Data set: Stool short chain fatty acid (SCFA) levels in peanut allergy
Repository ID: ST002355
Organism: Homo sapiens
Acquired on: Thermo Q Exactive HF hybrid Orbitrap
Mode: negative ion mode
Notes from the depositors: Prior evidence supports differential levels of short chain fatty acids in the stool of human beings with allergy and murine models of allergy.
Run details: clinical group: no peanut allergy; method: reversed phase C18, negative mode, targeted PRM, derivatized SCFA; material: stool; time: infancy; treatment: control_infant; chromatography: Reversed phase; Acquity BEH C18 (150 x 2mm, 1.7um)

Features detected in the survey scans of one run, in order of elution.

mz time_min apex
169.050 7.24 4.7e3
215.010 7.24 2.2e4
330.900 7.24 1.5e4
154.014 7.24 5.3e3
164.999 7.24 4.7e3
290.972 7.25 4.9e3
214.949 7.25 4.7e3
241.892 7.25 6.5e3
401.883 7.25 5.6e3
366.888 7.26 7.5e3
174.887 7.26 6.5e3
293.126 7.26 1.2e4
183.913 7.26 5.0e3
199.899 7.27 8.3e3
180.813 7.27 6.9e3
199.097 7.27 5.2e3
363.876 7.27 5.2e3
350.859 7.28 8.2e3
214.145 7.28 1.4e4
182.065 7.29 2.1e4
243.124 7.29 6.5e3
271.902 7.29 6.1e3
182.921 7.29 1.7e4
324.883 7.29 1.0e4
396.037 7.29 7.0e3
479.992 7.29 5.4e3
492.807 7.29 5.0e3
402.970 7.29 4.6e3
348.003 7.30 1.0e4
365.976 7.30 2.3e4
350.111 7.30 1.8e4
356.111 7.30 7.1e3
330.072 7.30 7.0e3
357.975 7.30 5.6e3
276.923 7.30 5.0e3
411.002 7.31 2.1e4
400.973 7.31 1.7e4
235.050 7.31 1.6e4
179.046 7.31 1.1e4
346.005 7.31 1.1e4
199.899 7.31 1.0e4
366.965 7.31 9.8e3
368.004 7.31 9.0e3
191.046 7.31 7.4e3
320.892 7.31 6.3e3
367.973 7.31 6.1e3
356.925 7.31 5.6e3
156.915 7.31 4.7e3
402.054 7.31 1.2e4
312.084 7.31 1.2e4
172.867 7.31 6.8e3
287.612 7.31 6.5e3
239.123 7.31 5.7e3
205.012 7.31 5.1e3
390.944 7.32 1.3e4
392.941 7.32 7.6e3
178.994 7.32 5.6e3
456.880 7.32 4.9e3
220.913 7.32 4.6e3
331.079 7.32 7.0e3
180.812 7.32 6.9e3
364.047 7.32 6.2e3
453.927 7.32 4.9e3
269.086 7.32 4.6e3
201.113 7.33 5.4e3
341.906 7.33 5.4e3
289.891 7.33 4.6e3
300.074 7.34 1.4e4
384.863 7.34 6.1e3
165.019 7.34 5.5e3
288.915 7.34 5.4e3
221.903 7.34 1.1e4
296.021 7.34 5.1e3
287.913 7.34 4.8e3
410.813 7.34 6.0e3
213.074 7.34 5.6e3
158.014 7.34 5.5e3
256.937 7.34 4.8e3
162.838 7.35 8.8e3
209.079 7.35 5.7e3
348.860 7.35 5.1e3
237.898 7.35 5.5e3
314.874 7.35 4.7e3
296.891 7.36 7.5e3
199.097 7.36 4.9e3
199.899 7.36 9.0e3
411.856 7.36 6.2e3
196.944 7.37 4.9e3
240.903 7.37 4.8e3
166.013 7.37 5.0e3
219.863 7.37 4.8e3
182.921 7.38 1.8e4
359.141 7.38 2.1e4
332.122 7.38 1.2e4
167.071 7.38 5.2e3
340.023 7.39 1.4e4
276.923 7.39 5.1e3
364.133 7.39 6.3e3
318.875 7.39 4.7e3
389.892 7.40 7.5e3
183.913 7.40 5.8e3
233.068 7.40 6.0e3
163.039 7.40 4.9e3
174.997 7.41 2.4e4
235.991 7.41 1.4e4
181.016 7.41 1.2e4
243.011 7.41 6.4e3
180.912 7.41 5.2e3
249.031 7.41 4.9e3
290.950 7.41 4.9e3
265.911 7.41 8.3e3
245.140 7.41 5.6e3
207.985 7.41 5.6e3
182.921 7.42 2.0e4
199.899 7.42 8.1e3
489.830 7.42 6.6e3
293.126 7.42 6.6e3
184.889 7.42 4.8e3
160.841 7.42 8.5e3
287.612 7.43 5.8e3
180.812 7.43 5.2e3
269.907 7.43 9.6e3
189.053 7.43 5.7e3
445.191 7.43 4.7e3
171.019 7.44 7.8e3
174.914 7.44 2.1e4
235.861 7.44 1.2e4
287.913 7.44 5.0e3
199.899 7.45 8.3e3
231.956 7.45 5.2e3
460.858 7.45 4.9e3
178.025 7.46 1.3e4
255.922 7.46 8.2e3
421.843 7.46 5.5e3
392.847 7.46 5.3e3
441.894 7.46 5.0e3
436.878 7.46 1.4e4
199.059 7.46 5.2e3
177.952 7.46 5.1e3
444.892 7.46 4.8e3
492.807 7.46 4.7e3
345.865 7.46 4.6e3
174.996 7.47 2.2e4
235.990 7.47 1.2e4
181.016 7.47 1.1e4
199.097 7.47 6.6e3
207.984 7.47 5.7e3
243.011 7.47 5.7e3
165.019 7.47 5.7e3
290.874 7.47 5.5e3
379.076 7.47 5.4e3
256.937 7.47 5.4e3
160.915 7.47 4.8e3
298.888 7.47 5.3e3
186.934 7.48 6.8e3
329.839 7.48 5.6e3
255.822 7.48 5.2e3
382.912 7.48 4.6e3
411.894 7.49 1.2e4
356.831 7.49 1.0e4
242.876 7.49 6.3e3
271.902 7.49 5.8e3
489.872 7.49 5.6e3
220.913 7.49 5.2e3
389.180 7.49 9.2e3
205.012 7.49 6.1e3
363.877 7.49 5.2e3
154.014 7.49 5.1e3
158.015 7.49 5.0e3
180.912 7.49 4.9e3
280.939 7.49 4.7e3
309.857 7.50 8.8e3
355.894 7.51 5.5e3
276.923 7.51 5.1e3
308.908 7.51 4.8e3
155.071 7.51 4.8e3
188.887 7.51 4.7e3
293.885 7.51 1.6e4
169.086 7.51 6.4e3
156.987 7.51 5.9e3
434.874 7.52 5.0e3
216.937 7.52 4.7e3
174.915 7.53 2.3e4
235.862 7.53 1.4e4
180.929 7.53 1.2e4
168.002 7.53 9.6e3
322.196 7.53 8.9e3
286.084 7.53 7.6e3
162.982 7.53 5.6e3
237.956 7.53 4.9e3
348.860 7.53 5.6e3
237.898 7.53 5.4e3
283.947 7.54 6.7e3
180.812 7.54 6.8e3
156.895 7.54 6.6e3
248.891 7.54 5.4e3
254.942 7.54 4.8e3
301.878 7.54 4.7e3
230.024 7.54 5.0e3
341.906 7.54 4.7e3
445.124 7.55 8.2e3
205.840 7.56 1.9e4
196.025 7.56 9.5e3
415.867 7.56 7.1e3
152.925 7.56 6.7e3
185.916 7.56 4.9e3
317.893 7.57 6.7e3
267.887 7.57 6.4e3
151.039 7.57 5.0e3
259.920 7.57 4.8e3
215.010 7.57 2.6e4
367.072 7.57 1.0e4
225.916 7.57 7.1e3
247.963 7.57 6.6e3
345.865 7.57 5.0e3
249.030 7.57 4.7e3
182.921 7.58 2.1e4
207.984 7.58 6.3e3
423.844 7.58 5.1e3
365.890 7.58 8.8e3
354.896 7.58 5.9e3
323.910 7.58 7.0e3
174.997 7.59 2.3e4
439.102 7.59 6.9e3
443.832 7.59 4.9e3
365.903 7.59 4.8e3
173.118 7.59 6.5e3
384.876 7.59 4.6e3
339.912 7.60 9.0e3
422.946 7.60 5.1e3
166.943 7.60 4.9e3
199.899 7.60 9.0e3
321.943 7.60 8.2e3
177.952 7.60 5.2e3
269.098 7.60 5.1e3
234.934 7.61 7.0e3
300.920 7.61 6.1e3
263.890 7.61 5.9e3
198.922 7.61 5.7e3
162.982 7.61 5.0e3
492.807 7.61 5.0e3
318.875 7.61 4.9e3
363.877 7.61 4.7e3
235.864 7.62 8.6e3
249.919 7.62 7.8e3
199.939 7.62 5.5e3
237.956 7.62 4.9e3
174.933 7.62 4.8e3
399.921 7.62 1.2e4
182.900 7.62 8.6e3
489.872 7.62 6.5e3
174.887 7.62 6.3e3
168.906 7.63 4.8e3
241.892 7.63 5.4e3
235.991 7.64 1.4e4
274.961 7.64 7.2e3
182.921 7.64 2.0e4
348.860 7.64 5.2e3
198.922 7.64 5.0e3
169.086 7.65 4.8e3
370.887 7.65 1.5e4
283.069 7.65 4.7e3
217.865 7.66 2.3e4
181.016 7.66 1.2e4
172.982 7.66 7.5e3
243.011 7.66 7.2e3
180.812 7.66 6.5e3
197.043 7.66 4.9e3
164.999 7.66 4.8e3
220.913 7.66 5.1e3
298.875 7.66 4.8e3
199.899 7.67 9.1e3
182.921 7.68 2.0e4
174.914 7.68 2.2e4
235.861 7.68 1.3e4
288.915 7.68 6.0e3
305.090 7.68 4.6e3
289.094 7.69 7.5e3
326.855 7.69 5.5e3
363.132 7.69 5.8e3
178.994 7.69 5.0e3
159.886 7.69 4.8e3
402.900 7.69 4.7e3
384.876 7.70 5.6e3
271.925 7.70 8.5e3
294.986 7.70 8.1e3
301.031 7.70 6.1e3
174.997 7.71 2.3e4
182.988 7.71 2.0e4
367.072 7.71 2.0e4
228.994 7.71 1.7e4
277.915 7.71 1.3e4
290.874 7.71 4.8e3
235.990 7.71 1.4e4
181.016 7.71 1.2e4
265.148 7.71 1.1e4
199.899 7.71 1.0e4
285.048 7.71 7.9e3
363.870 7.71 7.6e3
354.898 7.71 5.5e3
187.873 7.72 6.2e3
165.930 7.72 5.2e3
168.920 7.72 6.3e3
210.930 7.72 5.1e3
160.915 7.72 4.7e3
223.028 7.73 6.6e3
287.045 7.74 1.2e4
241.039 7.74 8.2e3
287.913 7.74 6.6e3
223.055 7.74 5.1e3
300.063 7.74 1.7e4
283.069 7.74 1.4e4
256.050 7.74 6.4e3
441.893 7.75 5.2e3
356.925 7.75 5.0e3
276.922 7.75 5.4e3
295.906 7.75 5.1e3
167.071 7.76 4.8e3
482.813 7.76 4.7e3
196.922 7.76 9.7e3
209.919 7.76 6.5e3
264.910 7.76 5.1e3
411.856 7.77 6.3e3
230.986 7.77 5.2e3
257.820 7.77 4.6e3
308.917 7.77 1.7e4
185.968 7.77 1.2e4
189.113 7.77 1.1e4
193.050 7.77 7.9e3
464.879 7.77 7.0e3
283.930 7.77 4.7e3
174.914 7.77 2.3e4
235.861 7.77 1.4e4
180.929 7.77 1.1e4
287.906 7.77 1.0e4
400.910 7.77 6.8e3
183.913 7.77 6.3e3
278.972 7.77 5.8e3
468.898 7.77 5.0e3
205.012 7.77 4.8e3
433.838 7.78 4.7e3
333.914 7.78 7.1e3
348.860 7.78 5.1e3
298.888 7.78 5.1e3
172.867 7.78 5.0e3
421.843 7.78 4.8e3
171.102 7.79 1.6e4
391.898 7.79 4.9e3
182.921 7.80 1.4e4
198.922 7.80 5.0e3
239.123 7.81 4.8e3
199.899 7.81 8.5e3
242.876 7.81 6.4e3
365.890 7.82 8.5e3
284.072 7.82 7.7e3
365.178 7.82 7.3e3
298.157 7.82 6.3e3
194.966 7.82 6.0e3
155.071 7.82 4.9e3
492.807 7.82 6.3e3
366.888 7.82 5.9e3
199.097 7.82 4.8e3
363.877 7.83 5.8e3
290.073 7.83 5.5e3
348.990 7.83 1.7e4
288.076 7.83 1.4e4
416.848 7.83 6.2e3
323.939 7.83 5.5e3
402.900 7.83 5.3e3
388.075 7.83 5.2e3
429.173 7.84 1.8e4
350.988 7.84 1.2e4
199.899 7.84 9.0e3
366.093 7.84 7.4e3
180.813 7.84 6.2e3
301.176 7.84 4.8e3
164.999 7.84 4.7e3
339.912 7.84 8.3e3
237.908 7.85 5.1e3
172.867 7.85 5.2e3
174.915 7.86 2.3e4
182.921 7.86 1.6e4
377.845 7.86 6.2e3
261.893 7.86 7.5e3
267.887 7.86 4.9e3
237.898 7.86 4.7e3
166.926 7.87 1.5e4
199.899 7.87 8.4e3
458.863 7.87 7.8e3
482.878 7.87 6.5e3
280.939 7.87 5.9e3
231.956 7.87 5.2e3
387.877 7.87 5.1e3
250.888 7.87 7.6e3
360.088 7.87 5.9e3
156.987 7.87 5.4e3
354.896 7.87 5.3e3
250.103 7.88 2.0e4
296.108 7.88 1.8e4
313.099 7.88 9.0e3
